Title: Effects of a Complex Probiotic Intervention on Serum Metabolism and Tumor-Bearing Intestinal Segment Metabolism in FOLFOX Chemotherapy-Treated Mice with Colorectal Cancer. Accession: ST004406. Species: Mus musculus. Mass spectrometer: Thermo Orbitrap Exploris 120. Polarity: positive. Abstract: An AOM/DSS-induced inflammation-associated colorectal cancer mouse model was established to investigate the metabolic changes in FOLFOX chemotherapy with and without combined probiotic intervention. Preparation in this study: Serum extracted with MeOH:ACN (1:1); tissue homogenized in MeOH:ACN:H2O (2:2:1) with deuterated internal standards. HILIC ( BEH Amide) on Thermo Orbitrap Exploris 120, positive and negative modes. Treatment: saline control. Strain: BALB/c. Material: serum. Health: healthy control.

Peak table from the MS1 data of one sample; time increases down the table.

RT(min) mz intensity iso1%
0.48 283.175 1.9e6 -
0.48 337.236 1.3e6 -
0.48 279.232 1.3e6 -
0.48 280.264 1.3e6 -
0.48 298.274 1.1e6 -
0.48 730.581 1.0e6 -
0.48 398.290 1.0e6 -
0.48 409.332 9.4e5 -
0.48 370.259 5.4e5 -
0.48 321.132 4.9e5 -
0.48 297.243 4.8e5 -
0.48 315.253 4.6e5 -
0.48 268.264 4.2e5 -
0.48 575.467 3.3e5 -
0.48 165.051 2.4e5 -
0.48 726.557 2.4e5 -
0.48 470.384 1.7e5 -
0.49 90.067 1.6e6 -
0.49 335.221 8.5e5 -
0.49 714.551 3.2e5 -
0.49 375.215 2.9e5 -
0.49 245.059 2.4e5 -
0.50 718.582 2.5e6 43
0.50 327.202 1.6e6 -
0.50 86.096 7.7e5 -
0.50 185.128 4.9e5 -
0.50 149.071 4.6e5 -
0.50 684.204 4.4e5 -
0.50 226.159 4.1e5 -
0.50 610.185 4.0e5 -
0.50 125.071 3.8e5 -
0.50 140.118 3.4e5 -
0.50 611.186 2.6e5 -
0.50 104.071 2.6e5 -
0.50 721.593 2.5e5 -
0.50 101.071 2.4e5 -
0.51 796.526 1.6e6 -
0.51 188.967 1.3e6 -
0.51 251.128 1.0e6 -
0.51 130.086 8.8e5 -
0.51 371.228 8.0e5 -
0.51 792.553 7.8e5 -
0.51 108.056 7.0e5 -
0.51 199.001 5.8e5 -
0.51 249.025 5.3e5 -
0.51 231.014 5.0e5 -
0.51 177.066 4.3e5 -
0.51 559.473 3.9e5 -
0.51 577.483 3.8e5 -
0.51 547.219 3.3e5 -
0.51 864.586 3.2e5 -
0.51 135.044 3.0e5 -
0.51 130.159 2.8e5 -
0.51 786.725 1.9e5 -
0.52 716.567 2.8e6 -
0.52 900.684 2.7e6 58
0.52 86.060 1.3e6 -
0.52 344.189 9.9e5 -
0.52 758.661 7.2e5 -
0.52 116.071 6.8e5 -
0.52 237.149 5.5e5 -
0.52 149.023 4.9e5 -
0.52 561.488 4.0e5 -
0.52 760.492 2.5e5 -
0.52 174.128 1.8e5 -
0.53 902.699 2.8e6 58
0.53 894.694 2.8e6 -
0.53 90.178 2.8e6 -
0.53 878.571 1.9e6 66
0.53 840.588 1.1e6 -
0.53 140.002 6.1e5 -
0.53 181.028 4.9e5 -
0.55 90.957 2.5e6 -
0.55 91.181 1.9e6 -
0.55 780.628 1.7e6 -
0.55 87.842 1.6e6 -
0.55 842.605 1.1e6 -
0.56 88.290 2.6e6 -
0.56 802.574 1.8e6 42
0.56 764.558 1.8e6 -
0.56 870.693 1.8e6 43
0.56 520.333 1.7e6 36
0.56 91.624 1.6e6 -
0.56 88.066 1.4e6 -
0.56 86.285 1.3e6 -
0.56 777.602 9.7e5 -
0.57 811.525 2.8e6 -
0.57 846.534 2.4e6 -
0.57 88.510 2.4e6 -
0.57 801.657 2.2e6 78
0.57 842.663 1.8e6 -
0.57 742.612 1.5e6 -
0.57 744.628 1.3e6 -
0.57 202.652 1.2e6 -
0.57 83.618 7.7e5 -
0.58 90.402 2.8e6 -
0.58 85.399 1.7e6 -
0.58 195.645 1.2e6 -
0.58 738.543 1.0e6 -
0.58 90.515 9.0e5 -
0.59 84.283 2.3e6 -
0.59 87.736 2.0e6 -
0.59 88.958 2.0e6 -
0.59 795.569 1.7e6 -
0.59 196.652 1.5e6 -
0.59 302.305 1.4e6 -
0.59 740.559 1.1e6 -
0.59 89.069 8.7e5 -
0.60 85.955 1.8e6 -
0.60 82.733 4.6e5 -
0.61 768.552 2.7e6 -
0.61 84.733 2.6e6 -
0.61 189.645 2.6e6 39
0.61 726.539 2.4e6 -
0.61 86.728 2.0e6 -
0.61 193.098 1.3e6 -
0.61 86.840 1.0e6 -
0.61 765.615 9.7e5 -
0.61 564.360 9.1e5 -
0.61 189.895 8.9e5 -
0.61 82.957 7.3e5 -
0.62 760.464 2.7e6 -
0.62 776.617 2.4e6 49
0.62 189.767 2.1e6 -
0.62 771.065 2.0e6 -
0.62 784.078 1.9e6 54
0.62 88.503 1.2e6 -
0.62 189.639 1.1e6 -
0.62 190.019 1.0e6 -
0.63 728.561 2.2e6 54
0.63 700.526 2.2e6 -
0.63 759.121 1.5e6 -
0.63 82.729 7.5e5 -
0.63 81.842 7.3e5 -
0.64 778.049 1.3e6 -
0.64 733.595 9.3e5 -
0.65 702.539 1.9e6 -
0.65 398.761 1.4e6 38
0.65 718.538 1.2e6 -
0.65 692.559 8.2e5 -
0.65 428.778 8.0e5 87
0.65 727.548 7.1e5 -
0.67 266.186 1.9e6 15
0.67 731.577 1.9e6 -
0.67 716.522 1.1e6 71
0.67 608.387 4.5e5 -
0.68 529.530 1.4e6 32
0.68 772.531 8.0e5 -
0.68 838.558 7.4e5 -
0.68 574.559 5.4e5 -
0.68 820.584 4.4e5 -
0.68 821.587 4.2e5 -
0.68 130.159 3.8e5 -
0.68 258.279 2.3e5 -
0.68 389.258 1.8e5 -
0.69 86.060 2.3e6 -
0.69 836.548 1.5e6 50
0.69 822.602 1.5e6 -
0.69 826.597 1.4e6 49
0.69 150.058 1.2e6 -
0.69 83.060 7.7e5 -
0.69 820.526 6.5e5 63
0.69 833.586 5.4e5 -
0.69 864.572 5.0e5 -
0.69 617.585 5.0e5 -
0.69 848.559 4.5e5 73
0.69 868.641 4.0e5 -
0.69 805.549 3.6e5 -
0.69 429.373 3.5e5 -
0.69 844.529 3.5e5 66
0.69 81.045 3.0e5 -
0.69 97.076 2.8e5 -
0.69 795.613 2.7e5 -
0.69 801.659 2.2e5 -
0.69 628.500 2.0e5 -
0.69 249.185 1.7e5 -
0.69 159.008 1.7e5 -
0.70 86.096 1.7e6 -
0.70 274.274 1.2e6 -
0.70 279.083 8.0e5 -
0.70 116.071 5.5e5 -
0.70 500.305 5.4e5 -
0.70 242.284 4.1e5 -
0.70 701.561 4.0e5 -
0.70 870.654 3.3e5 -
0.70 570.458 3.2e5 -
0.70 236.164 2.5e5 -
0.70 265.180 2.0e5 -
0.71 802.592 2.1e6 49
0.71 842.626 7.7e5 46
0.71 394.295 5.6e5 -
0.71 866.624 5.1e5 65
0.71 252.159 4.1e5 -
0.71 318.300 3.0e5 -
0.71 205.118 2.3e5 -
0.71 215.085 1.5e5 -
0.72 173.071 2.4e6 -
0.72 792.553 6.2e5 52
0.72 731.612 4.0e5 -
0.72 191.023 3.2e5 -
0.72 102.091 2.2e5 -
0.72 281.173 1.9e5 -
0.72 464.283 1.8e5 -
0.72 176.090 1.6e5 -
0.73 125.071 6.8e5 -
0.73 300.290 6.0e5 -
0.73 177.066 3.8e5 -
0.73 234.149 2.9e5 -
0.73 113.071 2.7e5 -
0.73 338.342 2.2e5 -
0.73 199.180 2.1e5 -
0.73 129.102 1.7e5 -
0.73 883.518 1.6e5 -
0.73 112.059 1.6e5 -
0.73 126.055 1.5e5 -
0.73 320.103 1.5e5 -
0.73 124.087 1.2e5 -
0.74 226.180 1.9e6 17
0.74 244.191 1.8e6 15
0.74 108.056 1.2e6 -
0.74 804.608 1.1e6 29
0.74 171.092 1.1e6 -
0.74 286.101 9.2e5 -
0.74 171.149 7.4e5 -
0.74 130.086 7.0e5 -
0.74 902.577 5.8e5 51
0.74 170.071 5.5e5 -
0.74 272.186 5.1e5 -
0.74 818.592 5.0e5 47
0.74 198.185 4.9e5 -
0.74 140.082 4.7e5 -
0.74 246.134 4.7e5 -
0.74 149.071 4.4e5 -
0.74 180.175 4.2e5 -
0.74 266.173 4.1e5 -
0.74 72.081 3.4e5 -
0.74 147.055 2.5e5 -
0.74 584.473 2.2e5 -
0.74 208.133 2.2e5 -
0.74 521.420 2.0e5 -
0.74 304.158 1.9e5 -
0.74 130.050 1.8e5 -
0.74 223.169 1.8e5 -
0.74 228.123 1.4e5 -
0.74 228.196 1.3e5 -
0.74 600.469 1.2e5 -
0.74 538.447 1.2e5 -
0.75 167.093 9.4e5 -
0.75 158.060 8.7e5 -
0.75 122.081 6.7e5 -
0.75 172.087 6.7e5 -
0.75 770.483 6.1e5 56
0.75 154.053 5.7e5 -
0.75 524.371 5.0e5 28
0.75 191.082 4.6e5 -
0.75 99.092 4.5e5 -
0.75 758.643 4.4e5 -
0.75 167.082 3.8e5 -
0.75 307.108 3.7e5 -
0.75 174.074 3.2e5 -
0.75 122.071 2.9e5 -
0.75 291.113 2.6e5 -
0.75 137.071 2.5e5 -
0.75 135.044 2.4e5 -
0.75 865.528 2.4e5 44
0.75 101.071 2.3e5 -
0.75 174.051 2.1e5 -
0.75 174.079 2.0e5 -
0.75 144.102 2.0e5 -
0.75 251.077 1.9e5 -
0.75 482.294 1.7e5 -
0.75 251.175 1.7e5 -
0.75 161.044 1.7e5 -
0.75 217.057 1.5e5 -
0.75 181.108 1.4e5 -
0.75 137.107 1.4e5 -
0.75 275.049 1.3e5 -
0.75 496.340 1.0e5 -
0.77 175.087 1.2e6 -
0.77 178.071 6.8e5 -
0.77 509.288 4.2e5 -
0.77 493.293 3.3e5 -
0.77 148.060 3.0e5 -
0.77 219.077 2.9e5 -
0.77 614.484 2.3e5 -
0.77 784.501 2.2e5 -
0.77 475.283 1.8e5 -
0.77 283.175 1.7e5 -
0.77 162.055 1.7e5 -
0.77 714.469 1.7e5 -
0.77 473.267 1.5e5 -
0.77 337.274 1.4e5 -
0.77 577.482 1.3e5 -
0.77 152.071 1.2e5 -
0.77 391.285 1.2e5 -
0.78 766.538 9.2e5 53
0.78 90.091 5.2e5 -
0.78 610.184 4.5e5 -
0.78 146.060 4.3e5 -
0.78 181.097 3.7e5 -
0.78 306.124 3.6e5 -
0.78 245.095 3.0e5 -
0.78 207.076 2.8e5 -
0.78 344.316 2.4e5 -
0.78 157.076 2.0e5 -
0.78 291.080 1.7e5 -
0.78 472.218 1.5e5 -
0.78 893.563 1.4e5 -
0.78 303.124 1.4e5 -
0.78 805.582 1.4e5 -
0.78 211.119 1.4e5 -
0.78 1003.688 1.2e5 -
0.79 774.564 1.3e6 49
0.79 85.076 4.2e5 -
0.79 881.505 3.5e5 -
0.79 72.044 2.6e5 -
0.79 189.066 2.5e5 -
0.79 121.032 2.1e5 -
0.79 909.534 1.9e5 -
0.79 143.034 1.7e5 -
0.79 287.104 1.7e5 -
0.79 171.055 1.3e5 -
0.80 88.076 1.5e6 -
0.80 192.048 5.7e5 -
0.80 221.092 4.3e5 -
0.80 130.065 4.0e5 -
0.80 242.175 3.6e5 -
0.80 100.039 3.5e5 -
0.80 447.311 2.6e5 -
0.80 232.118 2.4e5 -
0.80 139.050 2.1e5 -
0.80 482.405 2.1e5 -
0.80 282.120 2.0e5 -
0.80 672.526 1.6e5 -
0.80 204.065 1.4e5 -
0.80 128.071 1.3e5 -
0.80 331.191 1.3e5 -
0.80 522.286 1.1e5 -
0.81 776.581 2.6e6 49
0.81 111.055 2.4e6 -
0.81 790.558 4.9e5 -
0.81 209.074 3.0e5 -
0.81 118.086 2.5e5 -
0.81 339.214 2.1e5 -
0.81 308.140 2.0e5 -
0.81 372.274 1.8e5 -
0.81 148.961 1.2e5 -
0.81 139.915 1.2e5 -
0.81 301.216 9.3e4 -
0.82 186.222 9.8e5 16
0.82 219.096 3.9e5 -
0.82 173.067 2.6e5 -
0.82 772.494 1.4e5 -
0.82 686.440 1.2e5 -
0.82 510.416 1.2e5 -
0.82 74.099 1.0e5 -
0.82 142.086 8.9e4 -
0.83 174.022 1.7e5 -
0.83 319.227 1.4e5 -
0.83 96.044 1.1e5 -
0.83 142.061 1.1e5 -
0.84 144.982 1.1e6 -
0.84 237.149 5.2e5 -
0.84 519.405 4.7e5 37
0.84 417.118 1.2e5 -
0.84 459.178 1.2e5 -
0.84 501.395 1.2e5 -
0.84 866.532 1.2e5 -
0.84 493.390 1.2e5 -
0.84 517.389 1.1e5 -
0.84 289.183 1.1e5 -
0.84 561.489 1.1e5 -
0.84 88.022 1.1e5 -
0.84 554.442 1.0e5 -
0.84 88.112 9.8e4 -
0.84 339.290 9.7e4 -
0.84 170.096 9.3e4 -
0.84 133.079 8.7e4 -
0.85 175.083 1.9e6 -
0.85 188.201 8.8e5 15
0.85 103.050 8.3e5 -
0.85 146.980 5.1e5 -
0.85 115.050 3.5e5 -
0.85 85.040 2.8e5 -
0.85 821.649 1.2e5 -
0.85 180.088 1.1e5 -
0.86 197.065 1.8e6 -
0.86 227.994 2.2e5 -
0.86 221.154 1.1e5 -
0.86 644.495 9.6e4 -
0.86 121.966 8.9e4 -
0.88 235.119 1.6e5 -
0.88 209.023 1.5e5 -
0.88 678.471 1.5e5 -
0.88 193.046 1.3e5 -
0.88 226.996 1.1e5 -
0.88 449.363 1.0e5 -
0.88 174.055 9.5e4 -
0.88 227.163 7.3e4 -
0.89 213.038 4.4e5 -
